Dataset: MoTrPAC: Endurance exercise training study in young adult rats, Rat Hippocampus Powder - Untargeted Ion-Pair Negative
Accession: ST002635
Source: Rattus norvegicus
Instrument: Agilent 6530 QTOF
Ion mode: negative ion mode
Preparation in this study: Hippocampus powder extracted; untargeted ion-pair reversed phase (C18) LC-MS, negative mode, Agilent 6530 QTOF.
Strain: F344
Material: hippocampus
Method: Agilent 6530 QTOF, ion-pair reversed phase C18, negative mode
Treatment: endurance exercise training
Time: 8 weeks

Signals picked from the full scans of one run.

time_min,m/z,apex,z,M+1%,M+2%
13.88,802.046,1.6e3,-,-,-
13.88,856.059,1.5e3,1,75,-
13.88,830.052,1.5e3,-,-,-
13.88,287.122,1.5e3,-,-,-
13.88,850.066,1.4e3,-,-,-
13.88,717.022,1.3e3,-,-,-
13.88,908.059,1.0e3,-,-,-
13.90,473.220,2.9e3,-,-,-
13.90,741.035,2.0e3,-,-,-
13.90,743.026,1.7e3,-,-,-
13.90,667.015,1.5e3,-,-,-
13.90,894.071,1.4e3,-,-,-
13.90,514.361,1.3e3,-,-,-
13.90,678.013,1.3e3,-,-,-
13.90,786.067,1.3e3,-,-,-
13.90,859.061,1.3e3,-,-,-
13.90,720.051,1.2e3,-,-,-
13.90,951.064,1.2e3,-,-,-
13.90,799.060,1.2e3,-,-,-
13.90,794.048,1.2e3,-,-,-
13.90,892.074,1.1e3,-,-,-
13.92,810.058,1.6e3,-,-,-
13.92,687.017,1.6e3,-,-,-
13.92,723.032,1.5e3,-,-,-
13.92,711.029,1.5e3,-,-,-
13.92,822.049,1.3e3,-,-,-
13.92,671.019,1.1e3,-,-,-
13.92,621.018,9.8e2,-,-,-
13.93,426.261,1.7e3,-,-,-
13.93,870.060,1.4e3,-,-,-
13.93,733.039,1.3e3,-,-,-
13.93,904.063,1.0e3,-,-,-
13.93,912.057,9.4e2,-,-,-
13.95,795.041,1.4e3,-,-,-
13.95,752.040,1.2e3,-,-,-
13.95,855.030,1.2e3,-,-,-
13.95,726.020,1.0e3,-,-,-
13.97,806.040,1.5e3,-,-,-
13.97,789.051,1.4e3,-,-,-
13.97,742.033,1.2e3,-,-,-
13.97,862.077,1.2e3,-,-,-
13.97,950.078,1.2e3,-,-,-
13.97,730.026,9.3e2,-,-,-
13.98,411.250,4.0e3,-,-,-
13.98,112.986,1.6e3,-,-,-
13.98,1175.052,1.3e3,-,-,-
13.98,809.054,1.3e3,-,-,-
13.98,798.061,1.3e3,-,-,-
13.98,1085.068,1.3e3,-,-,-
13.98,732.036,1.2e3,-,-,-
13.98,546.267,1.1e3,-,-,-
13.98,143.992,1.1e3,-,-,-
13.98,917.044,9.6e2,-,-,-
13.98,894.082,9.5e2,-,-,-
14.00,472.255,1.6e3,-,-,-
14.00,1155.060,1.4e3,-,-,-
14.00,1075.047,1.4e3,-,-,-
14.00,1051.044,1.4e3,-,-,-
14.00,402.296,1.1e3,-,-,-
14.00,762.039,9.9e2,-,-,-
14.01,1123.017,1.7e3,-,-,-
14.01,982.024,1.5e3,-,-,-
14.01,1139.054,1.5e3,-,-,-
14.01,1045.042,1.4e3,-,-,-
14.01,924.048,1.3e3,-,-,-
14.01,836.056,1.1e3,-,-,-
14.01,1182.067,1.1e3,-,-,-
14.01,1184.054,9.7e2,-,-,-
14.01,636.011,9.4e2,-,-,-
14.03,389.309,2.6e3,1,31,-
14.03,1029.042,1.3e3,-,-,-
14.03,812.022,1.2e3,-,-,-
14.03,1197.070,1.1e3,-,-,-
14.03,687.010,1.1e3,-,-,-
14.03,1035.053,1.1e3,-,-,-
14.03,882.072,1.0e3,-,-,-
14.03,768.039,9.8e2,-,-,-
14.05,1191.061,1.7e3,-,-,-
14.05,1087.057,1.6e3,-,-,-
14.05,1090.064,1.3e3,-,-,-
14.05,485.281,1.2e3,-,-,-
14.05,554.005,1.2e3,-,-,-
14.05,922.061,1.0e3,-,-,-
14.05,824.044,1.0e3,-,-,-
14.05,890.055,1.0e3,-,-,-
14.05,1031.037,9.7e2,-,-,-
14.06,468.286,1.6e3,-,-,-
14.06,1183.066,1.5e3,-,-,-
14.06,1065.045,1.2e3,-,-,-
14.06,1180.069,1.2e3,-,-,-
14.06,925.039,1.1e3,-,-,-
14.06,1146.060,1.0e3,-,-,-
14.08,472.260,2.3e3,-,-,-
14.08,1151.053,1.9e3,-,-,-
14.08,1185.061,1.8e3,-,-,-
14.08,1161.048,1.6e3,-,-,-
14.08,1071.052,1.6e3,-,-,-
14.08,834.035,1.4e3,-,-,-
14.08,972.053,1.4e3,-,-,-
14.08,1136.077,1.4e3,-,-,-
14.08,1082.060,1.3e3,-,-,-
14.08,1037.047,1.2e3,-,-,-
14.08,1007.043,1.1e3,-,-,-
14.08,852.056,1.1e3,-,-,-
14.08,469.281,1.0e3,-,-,-
14.08,966.054,1.0e3,-,-,-
14.10,826.786,4.4e3,-,-,-
14.10,1163.059,1.7e3,1,61,-
14.10,1181.054,1.6e3,-,-,-
14.10,1187.055,1.6e3,-,-,-
14.10,1095.060,1.6e3,-,-,-
14.10,1133.054,1.6e3,1,98,-
14.10,1093.052,1.6e3,-,-,-
14.10,1127.060,1.6e3,-,-,-
14.10,1069.057,1.4e3,-,-,-
14.10,1033.043,1.3e3,-,-,-
14.10,132.924,1.3e3,-,-,-
14.10,1021.044,1.3e3,-,-,-
14.10,969.035,1.2e3,-,-,-
14.10,1054.058,1.1e3,-,-,-
14.10,850.055,1.1e3,-,-,-
14.10,993.042,1.0e3,-,-,-
14.10,844.037,1.0e3,-,-,-
14.10,989.048,9.7e2,-,-,-
14.11,391.289,2.2e3,-,-,-
14.11,1171.061,1.9e3,-,-,-
14.11,1157.057,1.7e3,-,-,-
14.11,1105.055,1.7e3,1,74,-
14.11,1155.046,1.6e3,-,-,-
14.11,1077.049,1.5e3,-,-,-
14.11,1061.050,1.5e3,1,89,92
14.11,1035.040,1.4e3,-,-,-
14.11,1044.052,1.4e3,-,-,-
14.11,1009.036,1.4e3,-,-,-
14.11,1102.065,1.3e3,-,-,-
14.11,1046.067,1.2e3,-,-,-
14.11,512.306,1.1e3,-,-,-
14.11,1084.047,1.0e3,-,-,-
14.13,1081.718,4.4e3,-,-,-
14.13,953.047,2.3e3,1,43,-
14.13,1167.055,2.1e3,-,-,-
14.13,1165.057,1.9e3,-,-,-
14.13,1193.063,1.9e3,-,-,-
14.13,1099.057,1.8e3,-,-,-
14.13,1177.056,1.8e3,-,-,-
14.13,1103.052,1.5e3,1,78,-
14.13,1109.050,1.5e3,-,-,-
14.13,1059.051,1.4e3,-,-,-
14.13,1110.072,1.4e3,-,-,-
14.13,1085.049,1.4e3,-,-,-
14.13,1164.063,1.3e3,-,-,-
14.13,1180.042,1.2e3,-,-,-
14.13,1078.065,1.1e3,-,-,-
14.13,1042.060,1.1e3,-,-,-
14.13,999.044,1.1e3,-,-,-
14.13,970.054,9.5e2,-,-,-
14.15,1089.046,2.4e3,-,-,-
14.15,1038.027,2.2e3,1,81,-
14.15,1087.040,2.1e3,-,-,-
14.15,1115.052,1.9e3,1,65,-
14.15,1111.042,1.9e3,-,-,-
14.15,1131.052,1.7e3,-,-,-
14.15,985.016,1.7e3,-,-,-
14.15,1141.053,1.7e3,1,77,-
14.15,1179.056,1.7e3,-,-,-
14.15,1080.056,1.7e3,-,-,-
14.15,1195.054,1.6e3,1,94,-
14.15,1189.054,1.5e3,-,-,-
14.15,1079.054,1.5e3,-,-,-
14.15,1018.058,1.5e3,-,-,-
14.15,1097.050,1.5e3,-,-,-
14.15,1121.050,1.4e3,-,-,-
14.15,1019.024,1.4e3,-,-,-
14.15,1048.055,1.3e3,-,-,-
14.15,494.297,1.2e3,-,-,-
14.15,974.054,1.2e3,-,-,-
14.15,992.045,1.2e3,-,-,-
14.15,1074.056,1.1e3,-,-,-
14.15,1178.077,1.1e3,-,-,-
14.15,1012.041,1.1e3,-,-,-
14.15,1008.049,1.0e3,-,-,-
14.16,467.287,3.0e3,-,-,-
14.16,484.277,2.5e3,-,-,-
14.16,1159.058,2.2e3,-,-,-
14.16,1149.054,2.0e3,-,-,-
14.16,1143.060,1.9e3,1,80,85
14.16,1069.043,1.7e3,-,-,-
14.16,1065.041,1.5e3,1,84,-
14.16,1073.032,1.4e3,-,-,-
14.16,1027.041,1.4e3,1,80,-
14.16,919.033,1.4e3,-,-,-
14.16,1162.084,1.3e3,-,-,-
14.16,1146.079,1.3e3,-,-,-
14.16,996.021,1.3e3,-,-,-
14.16,1043.051,1.3e3,-,-,-
14.16,1015.042,1.2e3,-,-,-
14.16,1049.041,1.2e3,-,-,-
14.16,1158.072,1.1e3,-,-,-
14.16,994.054,1.1e3,-,-,-
14.16,1005.041,1.1e3,-,-,-
14.16,995.044,1.0e3,-,-,-
14.16,1186.072,1.0e3,-,-,-
14.16,967.026,9.6e2,-,-,-
14.16,856.038,9.4e2,-,-,-
14.18,1125.043,2.1e3,-,-,-
14.18,1154.064,1.5e3,-,-,-
14.18,1036.059,1.3e3,-,-,-
14.18,1010.034,1.1e3,-,-,-
14.18,988.069,9.6e2,-,-,-
14.20,1000.050,1.1e3,-,-,-
14.20,1092.043,9.8e2,-,-,-
14.21,1041.016,1.4e3,-,-,-
14.21,1051.011,1.3e3,-,-,-
14.21,1049.010,1.2e3,-,-,-
14.21,969.001,1.1e3,-,-,-
14.23,1085.014,2.0e3,-,-,-
14.23,1187.019,1.9e3,-,-,-
14.23,1079.000,1.5e3,-,-,-
14.23,941.007,1.2e3,-,-,-
14.25,1037.995,2.6e3,-,-,-
14.25,1122.985,2.4e3,-,-,-
14.25,1064.018,2.0e3,-,-,-
14.25,1163.025,1.8e3,1,82,103
14.25,1124.022,1.7e3,-,-,-
14.25,1073.001,1.6e3,-,-,-
14.25,1103.018,1.5e3,-,-,-
14.25,717.390,1.4e3,-,-,-
14.25,918.994,1.3e3,-,-,-
14.25,961.014,1.0e3,-,-,-
14.25,907.999,9.8e2,-,-,-
14.26,655.396,3.1e3,-,-,-
14.26,1109.007,2.1e3,-,-,-
14.26,1189.007,2.0e3,-,-,-
14.26,1178.028,2.0e3,-,-,-
14.26,1155.004,1.9e3,-,-,-
14.26,1182.022,1.9e3,-,-,-
14.26,1131.015,1.8e3,1,102,-
14.26,1120.022,1.8e3,-,-,-
14.26,1161.008,1.8e3,-,-,-
14.26,1194.021,1.7e3,-,-,-
14.26,1150.031,1.7e3,-,-,-
14.26,1159.013,1.7e3,-,-,-
14.26,994.015,1.6e3,-,-,-
14.26,1088.995,1.6e3,-,-,-
14.26,1099.014,1.5e3,-,-,-
14.26,1075.007,1.5e3,-,-,-
14.26,1061.008,1.4e3,-,-,-
14.26,824.343,1.4e3,-,-,-
14.26,1031.007,1.3e3,-,-,-
14.26,469.270,1.2e3,-,-,-
14.26,1002.999,1.2e3,-,-,-
14.26,942.026,1.2e3,-,-,-
14.26,1004.999,1.2e3,-,-,-
14.28,741.787,3.7e3,-,-,-
14.28,1185.012,1.9e3,-,-,-
14.28,544.263,1.9e3,-,-,-
14.28,1177.007,1.9e3,-,-,-
14.28,468.269,1.9e3,-,-,-
14.28,1143.011,1.9e3,-,-,-
14.28,434.274,1.8e3,-,-,-
14.28,1169.013,1.8e3,-,-,-
14.28,1066.011,1.8e3,-,-,-
14.28,1173.010,1.7e3,1,117,-
14.28,1092.016,1.6e3,-,-,-
14.28,1059.002,1.6e3,-,-,-
14.28,1056.999,1.5e3,-,-,-
14.28,999.000,1.4e3,-,-,-
14.28,1037.005,1.4e3,-,-,-
14.28,956.006,1.3e3,-,-,-
14.28,970.008,1.3e3,-,-,-
14.28,1015.005,1.3e3,-,-,-
14.28,415.339,1.2e3,-,-,-
14.28,962.017,1.1e3,-,-,-
14.28,913.998,1.1e3,-,-,-
14.28,950.008,1.0e3,-,-,-
14.30,944.055,9.6e2,-,-,-
14.31,1097.014,1.9e3,-,-,-
14.31,1107.010,1.9e3,-,-,-
14.31,1176.036,1.9e3,-,-,-
14.31,1095.000,1.8e3,-,-,-
14.31,1082.026,1.7e3,-,-,-
14.31,391.280,1.7e3,-,-,-
14.31,1112.035,1.6e3,-,-,-
14.31,1071.006,1.6e3,-,-,-
14.31,1113.013,1.6e3,-,-,-
14.31,1055.003,1.6e3,-,-,-
14.31,1050.028,1.6e3,-,-,-
14.31,986.007,1.5e3,-,-,-
14.31,1077.007,1.5e3,-,-,-
14.31,997.009,1.4e3,-,-,-
14.31,932.000,1.3e3,-,-,-
14.31,1065.005,1.3e3,-,-,-
14.31,498.281,1.1e3,-,-,-
14.33,1115.006,2.4e3,-,-,-
14.33,1149.012,2.3e3,-,-,-
14.33,1111.014,2.3e3,-,-,-
14.33,982.008,2.0e3,-,-,-
14.33,1094.021,1.8e3,-,-,-
14.33,1170.026,1.8e3,-,-,-
14.33,1119.010,1.8e3,-,-,-
14.33,953.017,1.7e3,-,-,-
14.33,1193.021,1.7e3,-,-,-
14.33,1145.013,1.6e3,-,-,-
14.33,1019.010,1.6e3,-,-,-
14.33,992.016,1.5e3,-,-,-
14.33,512.294,1.4e3,-,-,-
14.33,1133.021,1.3e3,-,-,-
14.33,952.010,1.3e3,-,-,-
14.33,387.014,1.3e3,-,-,-
14.33,1029.006,1.3e3,-,-,-
14.33,992.993,1.2e3,-,-,-
14.33,143.987,1.2e3,-,-,-
14.33,474.966,1.1e3,-,-,-
14.33,960.005,1.0e3,-,-,-
14.35,1183.044,1.8e3,-,-,-
14.35,1154.054,1.8e3,-,-,-
14.35,920.025,1.3e3,-,-,-
14.35,945.015,1.1e3,-,-,-
14.36,484.263,3.9e3,-,-,-
14.36,1074.031,2.3e3,-,-,-
14.36,1140.025,2.1e3,1,92,-
14.36,1184.025,2.0e3,-,-,-
14.36,1162.032,1.8e3,-,-,-
14.36,1118.027,1.8e3,-,-,-
14.36,1130.032,1.8e3,-,-,-
14.36,1154.026,1.7e3,-,-,-
14.36,1046.020,1.7e3,-,-,-
14.36,1078.016,1.7e3,-,-,-
14.36,1114.034,1.7e3,-,-,-
14.36,1152.030,1.6e3,-,-,-
14.36,486.864,1.6e3,-,-,-
14.36,1137.021,1.5e3,-,-,-
14.36,1034.013,1.5e3,1,83,-
14.36,1081.013,1.5e3,-,-,-
14.36,1083.018,1.5e3,-,-,-
14.36,1032.025,1.4e3,-,-,-
14.36,542.303,1.4e3,-,-,-
14.36,1069.013,1.4e3,-,-,-
14.36,1002.025,1.4e3,-,-,-
14.36,1014.037,1.3e3,-,-,-
14.36,1000.007,1.3e3,1,74,-
14.36,1033.013,1.2e3,-,-,-
14.38,1180.034,2.0e3,-,-,-
14.38,1157.023,1.9e3,-,-,-
14.38,1190.035,1.9e3,-,-,-
14.38,605.043,1.7e3,-,-,-
14.38,1134.021,1.7e3,-,-,-
14.38,1056.025,1.7e3,-,-,-
14.38,1028.019,1.7e3,-,-,-
14.38,1198.033,1.7e3,-,-,-
14.38,1093.022,1.6e3,-,-,-
14.38,1192.040,1.6e3,-,-,-
14.38,990.008,1.6e3,-,-,-
14.38,1172.037,1.6e3,-,-,-
14.38,998.021,1.6e3,-,-,-
14.38,1055.021,1.5e3,-,-,-
14.38,1148.031,1.5e3,-,-,-
14.38,1027.002,1.4e3,-,-,-
14.38,938.010,1.2e3,-,-,-
14.38,551.309,1.2e3,-,-,-
14.38,988.995,1.2e3,-,-,-
14.40,1188.029,2.4e3,-,-,-
14.40,1066.022,2.1e3,-,-,-
14.40,1144.033,2.1e3,-,-,-
14.40,494.283,2.1e3,-,-,-
14.40,1166.026,2.0e3,-,-,-
14.40,1186.037,2.0e3,-,-,-
14.40,1146.024,2.0e3,-,-,-
14.40,1088.018,1.9e3,-,-,-
14.40,1086.025,1.7e3,1,104,-
14.40,1110.029,1.6e3,-,-,-
14.40,520.066,1.6e3,-,-,-
14.40,1072.019,1.6e3,1,92,-
14.40,1022.020,1.5e3,1,94,-
14.40,574.292,1.3e3,-,-,-
14.40,1053.021,1.2e3,-,-,-
14.40,948.003,1.1e3,-,-,-
14.41,379.147,2.3e3,-,-,-
14.41,1104.023,1.9e3,-,-,-
14.41,1124.040,1.8e3,-,-,-
14.41,1091.003,1.8e3,-,-,-
14.41,957.180,1.6e3,-,-,-
14.41,1046.998,1.6e3,-,-,-
14.41,988.014,1.5e3,-,-,-
14.41,570.319,1.4e3,-,-,-
14.41,132.920,1.4e3,-,-,-
14.41,1043.001,1.4e3,-,-,-
14.41,1004.018,1.4e3,-,-,-
14.41,617.279,1.3e3,-,-,-
14.41,914.006,1.3e3,-,-,-
14.41,1079.013,1.3e3,-,-,-
14.41,996.006,1.3e3,-,-,-
14.41,954.020,1.2e3,-,-,-
14.41,974.009,1.2e3,-,-,-
14.41,407.255,1.1e3,-,-,-
14.41,973.019,1.1e3,-,-,-
14.41,944.008,1.0e3,-,-,-
14.41,936.031,9.5e2,-,-,-
14.43,891.975,3.7e3,-,-,-
14.43,1146.901,2.4e3,1,34,-
